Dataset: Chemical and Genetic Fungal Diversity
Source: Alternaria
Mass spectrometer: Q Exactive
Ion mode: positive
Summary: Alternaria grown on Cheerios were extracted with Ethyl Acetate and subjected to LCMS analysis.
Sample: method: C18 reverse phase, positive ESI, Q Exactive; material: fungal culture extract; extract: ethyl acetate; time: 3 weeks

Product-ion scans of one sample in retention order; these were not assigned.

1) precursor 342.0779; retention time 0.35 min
#mz;Relative intensity
140.0343;5
253.9986;5
260.0245;9
278.0360;100
279.0393;5
296.0465;54
301.0519;95
302.0567;7
319.0623;29
328.0707;4
342.0785;4

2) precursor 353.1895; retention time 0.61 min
#mz;Relative intensity
81.0698;4
95.0855;4
139.0724;100
151.0724;98
153.0882;8
163.0723;6
165.0887;3
171.0986;16
183.0987;36
195.0990;5
228.9789;4
246.9908;3
288.9993;9
289.1380;5

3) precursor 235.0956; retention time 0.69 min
#mz;Relative intensity
81.0329;4
81.0697;5
85.0283;18
95.0855;6
107.0853;4
109.0281;12
119.0853;4
133.1010;5
144.0643;4
147.1163;4
161.0957;18
172.0964;21
174.0660;9
175.0748;31
179.1064;6
185.0592;15
189.0906;40
191.0696;17
193.0487;6
194.0807;7
207.0649;14
208.0138;5
217.0478;7
217.0855;100
217.1576;4
218.0891;8
229.0016;6
235.0944;58

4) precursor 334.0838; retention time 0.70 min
#mz;Relative intensity
158.9737;14
176.9840;7
252.0305;9
270.0418;88
271.0451;6
288.0523;100
289.0555;8
293.0576;100
294.0629;7
311.0681;29
319.1529;6
334.0843;7

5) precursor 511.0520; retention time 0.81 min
#mz;Relative intensity
55.9346;8
72.9372;7
90.9475;5
121.0648;16
148.0521;5
165.0543;76
166.0578;5
167.0701;5
193.0488;5
205.0802;5
208.9902;4
211.0597;51
237.1057;4
268.9735;5
270.9883;6
282.9891;100
283.9923;19
285.0303;5
301.0001;21
355.0235;4
373.0360;5
403.0474;13
417.0271;7
431.0417;72
432.0446;7
449.0515;12
475.0297;6
493.0399;13

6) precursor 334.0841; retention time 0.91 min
#mz;Relative intensity
158.9736;12
176.9841;7
252.0309;7
270.0418;79
271.0449;6
288.0523;100
289.0558;7
293.0577;94
294.0634;8
311.0682;31
319.1534;5
334.0829;6

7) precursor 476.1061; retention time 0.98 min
#mz;Relative intensity
56.9651;3
148.0517;4
165.0545;63
166.0580;4
203.0222;3
209.0121;18
211.0598;100
212.0632;12
221.0322;5
227.0223;30
241.0382;11
251.0524;9
259.0495;6
267.0173;40
272.0797;5
285.0275;44
303.0368;17
459.0576;10

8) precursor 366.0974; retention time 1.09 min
#mz;Relative intensity
93.0693;3
148.0525;4
151.0725;13
153.0883;6
183.0984;3
189.1628;4
195.0980;4
238.0156;4
273.0193;10
282.9886;12
283.9892;5
285.0199;10
325.1401;100
326.1439;12
329.2120;4
330.2128;3
347.2217;5

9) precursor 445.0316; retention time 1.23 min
#mz;Relative intensity
110.0600;18
134.0598;53
151.9789;12
180.9817;13
181.9897;13
194.9611;23
195.9687;8
196.0046;6
205.9894;17
212.9712;11
213.9796;8
222.9922;27
223.9999;100
241.0026;17
242.0102;23
266.9820;15
267.9890;14
272.0236;36
273.0311;36
296.0237;61
297.0307;68
314.0342;21
315.0415;30
338.0332;7
339.0410;18
341.0198;10
356.0425;6
360.0756;21

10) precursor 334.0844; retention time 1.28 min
#mz;Relative intensity
158.9736;10
176.9843;4
252.0310;7
268.9923;3
270.0419;77
270.9894;14
271.0437;5
288.0524;91
289.0552;7
293.0577;100
294.0621;8
311.0682;27
319.1528;3
334.0843;7

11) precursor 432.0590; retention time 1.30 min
#mz;Relative intensity
211.0272;8
226.0387;4
229.0379;11
237.0058;8
255.0171;100
256.0203;6
272.0800;22
273.0277;44
273.0834;3
274.0315;3
278.0327;4
290.0907;7
369.0364;4
388.0696;4

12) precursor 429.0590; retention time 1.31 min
#mz;Relative intensity
56.9650;23
184.0277;8
190.0169;4
208.0277;40
226.0382;100
227.0416;6
244.0485;10
249.0541;3
252.0177;6
270.0264;4
270.9883;3
272.0804;6
341.0803;5

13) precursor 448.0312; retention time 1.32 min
#mz;Relative intensity
134.0598;8
224.0000;4
252.9784;10
269.9807;8
270.0418;11
270.9894;100
271.9928;7
287.9928;6
288.0522;11
289.0000;11
294.0053;4
361.0833;29
362.0307;6
362.0861;6
385.0832;7
386.0308;6
429.0702;4
430.0209;5

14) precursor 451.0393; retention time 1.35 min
#mz;Relative intensity
153.0546;9
187.9984;20
206.0100;11
219.9886;10
224.0009;21
230.0097;64
248.0206;31
252.9792;13
255.0171;11
270.0410;23
270.9895;100
271.9923;14
272.9915;15
273.0426;60
274.0010;17
274.0444;11
288.0528;22
292.0092;9
321.0511;17
346.0712;9
363.0623;35
364.0841;38
365.0859;12
388.0829;15
389.0399;9
404.0778;20
406.0914;17
451.0335;20

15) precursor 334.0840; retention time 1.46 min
#mz;Relative intensity
158.9736;11
176.9841;7
252.0303;9
252.9786;4
270.0418;83
270.9895;45
271.0434;6
287.0338;8
288.0523;100
289.0018;4
289.0556;8
293.0577;99
294.0079;5
294.0630;8
299.0340;6
311.0682;25
319.1534;4
334.0843;6

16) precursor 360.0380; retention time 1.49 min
#mz;Relative intensity
116.1067;6
123.1164;3
216.1228;5
257.0889;9
272.0804;4
360.0372;100

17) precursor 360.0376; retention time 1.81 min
#mz;Relative intensity
116.1066;9
123.1164;3
216.1223;4
257.0894;10
272.0791;3
360.0373;100

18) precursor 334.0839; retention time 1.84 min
#mz;Relative intensity
158.1174;5
158.9736;11
176.9842;6
252.0305;7
270.0418;83
270.9894;50
271.0448;7
287.0339;7
288.0522;100
289.0012;5
289.0562;7
293.0576;88
294.0096;3
294.0632;7
299.0344;6
311.0683;25
334.0843;5

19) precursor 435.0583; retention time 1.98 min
#mz;Relative intensity
237.0058;8
255.0170;100
256.0206;6
273.0276;41
274.0320;4
278.0329;4
435.0584;13

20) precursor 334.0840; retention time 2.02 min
#mz;Relative intensity
125.0231;5
158.9736;12
176.9842;6
252.0303;7
252.9777;5
268.9937;4
270.0417;72
270.9894;100
271.0433;5
288.0522;88
289.0004;9
289.0543;6
293.0576;76
294.0070;9
294.0624;6
311.0682;20
334.0844;5

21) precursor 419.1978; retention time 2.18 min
#mz;Relative intensity
161.0539;9
193.0804;3
205.0805;66
221.0414;8
237.1066;14
249.1065;100
250.1091;5
419.1983;6

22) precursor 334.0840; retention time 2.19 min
#mz;Relative intensity
158.9736;12
176.9841;7
223.0047;46
224.0074;11
252.0303;9
270.0417;81
270.9893;13
271.0448;5
288.0522;99
289.0556;7
293.0576;100
294.0632;9
311.0681;26
334.0840;7

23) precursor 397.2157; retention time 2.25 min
#mz;Relative intensity
139.0724;32
141.0882;18
151.0724;100
153.0879;70
161.1320;4
163.0725;12
165.0880;90
171.0982;4
181.0831;23
183.0985;67
193.0826;4
195.0986;91
196.1023;4
215.1235;4
227.1247;20
333.1629;37
357.1299;3

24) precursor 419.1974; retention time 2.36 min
#mz;Relative intensity
161.0541;7
193.0802;3
205.0805;38
237.1064;11
249.1065;100
250.1093;5
419.1986;12

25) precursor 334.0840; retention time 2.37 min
#mz;Relative intensity
153.0881;4
158.9736;8
176.9842;4
223.0046;6
252.0305;7
270.0417;66
270.9898;4
271.0450;5
288.0522;79
289.0556;5
293.0576;100
294.0631;8
311.0681;28
334.0848;7

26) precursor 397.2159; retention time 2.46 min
#mz;Relative intensity
69.0697;3
135.1170;3
139.0725;24
141.0881;11
147.1172;3
151.0723;51
153.0876;34
161.1320;4
163.0720;3
165.0879;82
181.0832;13
183.0989;35
195.0985;100
196.1004;3
227.1243;27
333.1638;19
367.0596;7
369.1764;3

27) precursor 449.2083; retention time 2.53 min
#mz;Relative intensity
135.0436;5
161.0544;18
173.0542;38
205.0804;98
217.0801;28
237.1062;31
248.0792;9
249.0807;4
249.1064;100
250.1084;4
272.0794;12
290.0912;3
355.1463;3
387.1713;91
388.1732;13
389.1126;3
407.1269;5
419.1976;22

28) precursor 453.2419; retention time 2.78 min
#mz;Relative intensity
100.0755;9
128.0702;4
151.0724;96
163.0723;11
165.0549;10
165.0881;70
195.0987;100
196.1012;4
197.1144;7
211.0610;5
227.1247;27
271.1509;9
289.1609;4
434.1385;5
435.2187;3

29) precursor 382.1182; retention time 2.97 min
#mz;Relative intensity
134.0000;5
135.9972;6
190.0626;80
191.0660;12
192.0595;100
193.0629;10

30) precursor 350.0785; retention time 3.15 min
#mz;Relative intensity
143.0939;5
158.9735;3
202.1070;3
211.9636;16
225.0203;3
225.9794;3
229.9740;5
240.0309;4
250.0152;8
268.0261;100
269.0301;7
286.0365;50
287.0401;4
291.0420;6
304.0468;9
307.1644;4
309.0524;66
310.0564;6
327.0629;18
350.0786;10

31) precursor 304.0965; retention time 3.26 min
#mz;Relative intensity
113.0595;18
240.0536;14
248.1038;3
258.0645;100
259.0680;5
260.0894;4
276.0749;27
281.0803;9

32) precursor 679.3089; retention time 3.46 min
#mz;Relative intensity
343.1507;18
359.1465;100
360.1494;11

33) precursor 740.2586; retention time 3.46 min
#mz;Relative intensity
191.0698;3
378.0497;20
420.0968;34
421.0990;5
421.2183;6
556.1617;15
557.1686;100
558.1720;20
607.2856;5

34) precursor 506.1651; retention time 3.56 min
#mz;Relative intensity
125.0594;4
139.0750;7
167.0699;5
168.1016;4
184.0965;100
185.1000;5
261.0752;5
267.1697;12
295.1644;11

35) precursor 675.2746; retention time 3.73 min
#mz;Relative intensity
341.1348;100
342.1383;11
357.1298;16

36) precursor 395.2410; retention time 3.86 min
#mz;Relative intensity
74.0963;46
81.0698;54
95.0490;42
95.0854;40
107.0854;54
109.1009;52
119.0853;46
121.1009;60
123.0438;71
125.0959;39
133.1009;51
139.0389;52
145.1009;83
147.1166;55
153.0542;68
187.1478;90
189.1633;42
198.1126;41
241.1220;39
250.1070;67
309.1841;48
327.1943;72
341.2106;65
355.1150;95
359.2213;100
375.1399;44
377.1911;60
377.2323;45

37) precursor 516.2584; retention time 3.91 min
#mz;Relative intensity
79.0542;5
86.0963;4
107.0851;7
133.1011;4
151.0726;4
153.0180;5
153.0881;14
155.0339;3
181.0490;4
183.0992;4
196.0599;4
198.1123;6
207.0644;4
220.0940;8
272.0808;5
301.1426;15
319.1531;100
320.1560;10
338.0034;19
486.2123;3
516.2637;12

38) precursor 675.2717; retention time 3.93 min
#mz;Relative intensity
341.1349;100
342.1383;10
357.1299;14

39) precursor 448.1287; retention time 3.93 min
#mz;Relative intensity
120.0805;3
193.0705;4
236.0889;10
278.9818;5
334.9952;4
336.0032;24
345.0158;11
350.0546;5
374.0548;6
392.0654;100
393.0682;14
405.1621;10
448.1274;58

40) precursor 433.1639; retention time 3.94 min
#mz;Relative intensity
147.1165;4
177.0902;4
178.0494;11
192.0654;3
204.0652;18
205.0685;3
207.1011;16
209.1162;3
220.0600;17
222.0761;4
229.0739;4
230.0442;7
236.0576;5
248.0548;10
254.0692;13
266.0655;8
272.0800;100
273.0830;6
290.0906;26
295.0957;8
352.1905;3
373.2365;15
392.0656;5
414.1898;34
415.1945;13
433.1620;71

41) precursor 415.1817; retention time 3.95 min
#mz;Relative intensity
162.0159;4
163.0236;100
164.0270;4
174.0523;4
203.0912;5
218.0783;12
220.0939;7
234.1099;3
330.1536;6
331.1618;29
332.1649;3
373.1721;34
374.1755;4
415.1815;31

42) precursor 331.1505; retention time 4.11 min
#mz;Relative intensity
112.0391;3
120.0807;4
140.0340;4
154.0495;4
182.0445;23
184.0605;3
234.0393;22
268.0468;7
269.1508;23
272.0915;4
285.1590;3
286.0579;8
287.1613;64
288.1643;6
290.1018;100
291.0626;10
291.1050;9
331.1491;28

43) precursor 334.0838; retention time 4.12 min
#mz;Relative intensity
79.0541;4
81.0698;4
95.0489;5
107.0854;5
129.0544;15
158.9736;9
161.0958;3
167.0336;3
197.0439;3
252.0303;6
270.0417;64
271.0444;5
288.0522;67
289.0552;5
293.0576;100
294.0606;9
299.1271;5
311.0681;20
315.1218;3
315.1585;4
317.1374;9
334.0839;11

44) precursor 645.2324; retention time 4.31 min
#mz;Relative intensity
336.0031;17
345.0157;6
374.0552;5
392.0653;100
393.0682;11
448.1278;98
449.1308;13

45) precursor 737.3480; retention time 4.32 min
#mz;Relative intensity
95.0489;5
111.0438;22
275.1635;6
297.1452;4
303.1583;8
315.1558;100
316.1591;11
343.1615;5
375.1767;98
376.1799;12
385.1699;37
386.1726;5

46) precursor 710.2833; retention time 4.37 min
#mz;Relative intensity
287.1636;7
336.0032;14
345.0156;6
355.1141;3
374.0552;4
377.1930;4
391.0575;4
392.0654;100
393.0682;11
448.1280;99
449.1310;14

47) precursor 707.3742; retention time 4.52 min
#mz;Relative intensity
247.1663;33
248.1696;3
343.1506;7
387.2130;100
388.2165;14
510.0786;4

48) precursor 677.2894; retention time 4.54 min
#mz;Relative intensity
163.0363;4
203.1039;9
341.1348;3
343.1508;39
344.1540;5
357.1295;59
357.1771;100
358.1330;7
358.1803;16
375.1104;3
377.1268;4
480.1219;9

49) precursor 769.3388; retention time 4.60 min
#mz;Relative intensity
355.1143;100
356.1176;12
391.0701;3
392.0669;8
437.2149;8
439.2303;29
440.2337;7
448.1279;6
571.1849;6
572.1876;4

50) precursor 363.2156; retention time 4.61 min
#mz;Relative intensity
81.0697;19
87.0440;21
95.0854;20
105.0697;20
107.0854;33
109.1010;28
119.0854;38
121.1009;18
123.0439;18
133.1010;28
135.0802;18
141.0544;25
145.1009;64
147.1165;55
159.1165;56
177.0906;26
187.1120;17
187.1479;79
191.1063;25
201.1634;100
205.1219;21
205.1584;19
223.0955;18
233.1167;60
247.2052;18
309.1840;22
327.1946;51
345.2058;88

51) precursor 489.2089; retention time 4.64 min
#mz;Relative intensity
278.9818;3
312.1588;3
334.9950;4
336.0031;20
345.0157;10
350.0548;4
374.0549;6
391.0570;4
392.0652;100
393.0681;12
443.2525;3
448.1278;72
449.1308;12
489.2076;51
